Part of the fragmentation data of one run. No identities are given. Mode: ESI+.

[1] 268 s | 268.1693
159.068 58
168.080 14
172.076 24
173.080 6
183.068 3
184.076 100
185.083 46
186.090 10
198.091 14
199.100 3

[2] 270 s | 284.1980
146.059 32
147.068 15
158.058 29
159.069 93
160.077 27
162.055 30
171.069 11
172.073 38
174.057 22
175.063 71
183.069 25
184.075 100
185.082 21
186.056 45
188.071 14
198.091 98
212.107 20
226.125 15

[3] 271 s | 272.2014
130.064 1
159.068 43
160.072 5
168.080 4
172.076 18
173.081 4
175.064 5
184.076 26
185.083 17
186.090 7
188.073 2
198.090 2
270.187 43
272.202 100

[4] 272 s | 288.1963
146.061 3
158.059 7
159.068 42
160.071 4
162.055 16
172.075 13
175.062 19
176.069 5
183.068 5
184.075 13
185.081 4
186.086 10
188.069 4
198.091 18
199.096 4
212.108 3
286.181 38
288.197 100

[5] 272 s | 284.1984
146.059 13
158.058 11
159.068 66
162.056 15
172.076 31
174.056 12
175.064 28
176.068 18
183.068 20
184.076 64
185.082 16
186.059 30
188.070 10
198.092 100
199.094 12
212.106 22
226.125 15
240.137 15

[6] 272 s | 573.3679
159.067 5
174.077 3
198.094 3
212.108 6
216.100 6
247.054 3
270.178 3
272.209 6
282.110 3
284.200 5
285.202 4
286.181 100
287.184 14
288.196 86
289.197 23
298.218 8
337.254 4
395.985 3

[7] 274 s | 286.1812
158.060 16
159.068 93
160.073 8
162.055 21
172.076 28
175.062 29
176.071 7
183.068 14
184.075 36
185.083 13
186.086 22
188.070 12
198.091 47
199.097 10
212.107 9
240.139 8
284.200 20
286.182 100

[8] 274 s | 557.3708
184.073 4
198.090 3
270.186 100
271.191 15
272.201 74
273.205 14
284.203 18
285.206 4
286.181 43
287.183 7
288.197 32
289.202 5
298.221 3

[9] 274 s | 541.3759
185.084 3
270.186 100
271.189 23
272.201 52
273.206 7

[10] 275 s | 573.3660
109.099 10
159.064 11
175.058 9
183.071 9
198.089 8
270.177 12
272.201 14
274.222 8
284.201 17
285.204 9
286.180 100
287.182 25
288.199 96
289.192 18
298.211 37
299.217 16
302.173 10
473.774 11

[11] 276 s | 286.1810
130.064 6
146.058 7
158.060 15
159.068 77
160.073 10
162.055 25
172.076 28
174.056 7
175.062 43
183.067 9
184.074 46
185.082 11
186.077 9
188.071 13
198.092 51
199.095 9
284.198 20
286.182 100

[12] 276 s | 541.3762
270.186 84
271.190 20
272.202 100
273.203 14

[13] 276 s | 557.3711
270.185 63
271.189 15
272.201 100
273.204 13
284.201 10
286.181 43
287.188 5
288.196 27
289.192 4

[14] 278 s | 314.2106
158.060 16
159.067 73
160.072 8
162.052 14
172.074 41
174.053 19
175.062 15
184.077 33
185.083 25
188.073 16
196.082 8
198.092 14
202.086 12
212.106 9
228.099 8
296.202 9
312.191 10
314.211 100

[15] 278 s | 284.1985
146.059 30
147.064 15
158.060 15
159.067 37
160.077 12
162.054 13
172.075 24
174.058 17
175.062 100
184.075 74
185.081 21
186.056 77
187.063 10
188.070 41
198.092 56
200.075 15
202.086 18
212.110 11

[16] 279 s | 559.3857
270.184 38
271.195 12
272.202 100
273.208 13
274.190 3
286.180 19
288.195 29
289.203 10
299.215 4
399.749 3

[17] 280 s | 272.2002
145.048 1
146.058 1
158.060 1
159.066 33
160.071 4
168.085 1
172.076 17
173.083 3
175.063 4
184.076 13
185.083 7
186.078 3
198.094 2
199.098 1
270.184 22
272.200 100

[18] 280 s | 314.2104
146.059 9
158.062 6
159.068 60
160.070 12
162.055 13
172.074 32
175.066 15
176.070 12
184.076 19
185.079 9
188.071 14
196.072 10
198.089 13
202.084 6
210.091 7
216.102 6
296.199 10
314.211 100

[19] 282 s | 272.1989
130.065 2
147.070 3
159.068 45
160.073 4
162.053 3
168.082 2
172.075 25
173.079 3
175.063 13
176.067 2
183.069 3
184.075 14
185.079 8
188.066 2
200.075 2
201.077 2
270.184 27
272.199 100

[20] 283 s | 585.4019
83.045 4
143.067 3
159.070 4
287.214 3
288.195 51
289.193 8
296.203 14
297.205 7
298.216 100
299.217 32
300.213 3
314.191 5

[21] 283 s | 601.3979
159.063 4
160.073 4
172.072 4
173.077 4
202.094 3
288.196 58
289.202 14
290.202 3
296.195 8
299.113 4
299.223 4
312.204 9
314.210 100
315.217 17
316.202 4

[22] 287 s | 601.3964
159.059 3
188.064 3
214.118 6
216.104 4
288.196 22
296.200 4
299.224 4
312.195 13
314.211 100
315.214 23
316.210 5

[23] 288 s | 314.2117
146.062 7
158.060 11
159.068 38
160.072 10
162.054 14
172.075 25
173.077 9
174.056 8
175.063 18
176.066 7
183.068 7
184.075 26
185.080 9
188.071 16
196.077 7
198.090 9
312.203 8
314.211 100

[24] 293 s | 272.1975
118.064 4
146.055 5
159.067 18
172.081 22
173.078 8
174.077 3
175.059 15
184.076 9
185.082 10
186.079 8
189.079 3
198.089 7
200.072 8
202.083 6
214.081 4
244.995 4
270.185 22
272.201 100

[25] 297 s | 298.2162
147.067 2
159.068 30
160.072 6
168.081 4
172.074 20
173.084 3
183.062 6
184.076 20
185.084 15
186.088 6
198.093 7
199.097 2
200.093 2
210.089 8
211.098 2
212.106 2
296.196 6
298.216 100

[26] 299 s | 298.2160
145.049 1
158.057 2
159.068 36
160.075 3
168.085 2
172.076 20
173.084 5
183.065 3
184.076 28
185.083 13
186.089 6
198.090 3
200.099 1
210.095 2
212.108 2
225.116 1
296.205 6
298.217 100

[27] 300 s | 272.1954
132.073 12
143.075 7
146.049 7
147.067 12
159.067 28
160.082 8
172.077 6
175.076 10
184.073 23
185.089 12
186.058 10
188.073 8
214.072 8
228.106 11
256.184 8
263.158 6
270.189 27
272.199 100

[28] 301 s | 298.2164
159.068 43
160.074 3
168.080 3
172.077 16
173.081 2
175.062 1
184.076 30
185.084 18
186.092 6
198.093 2
210.092 3
211.097 3
212.104 1
296.200 6
298.219 100

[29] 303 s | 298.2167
158.063 3
159.069 49
160.073 7
168.082 6
172.077 25
173.081 5
183.069 4
184.077 39
185.083 20
186.090 11
187.091 1
198.090 4
200.107 2
210.091 3
214.123 2
296.199 7
298.217 100

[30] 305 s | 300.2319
159.069 26
160.071 3
168.079 3
172.076 21
173.080 6
184.076 19
185.082 10
186.090 8
198.087 3
298.217 54
300.234 100

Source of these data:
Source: Pseudomonas aeruginosa
MS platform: microTOF LC
Run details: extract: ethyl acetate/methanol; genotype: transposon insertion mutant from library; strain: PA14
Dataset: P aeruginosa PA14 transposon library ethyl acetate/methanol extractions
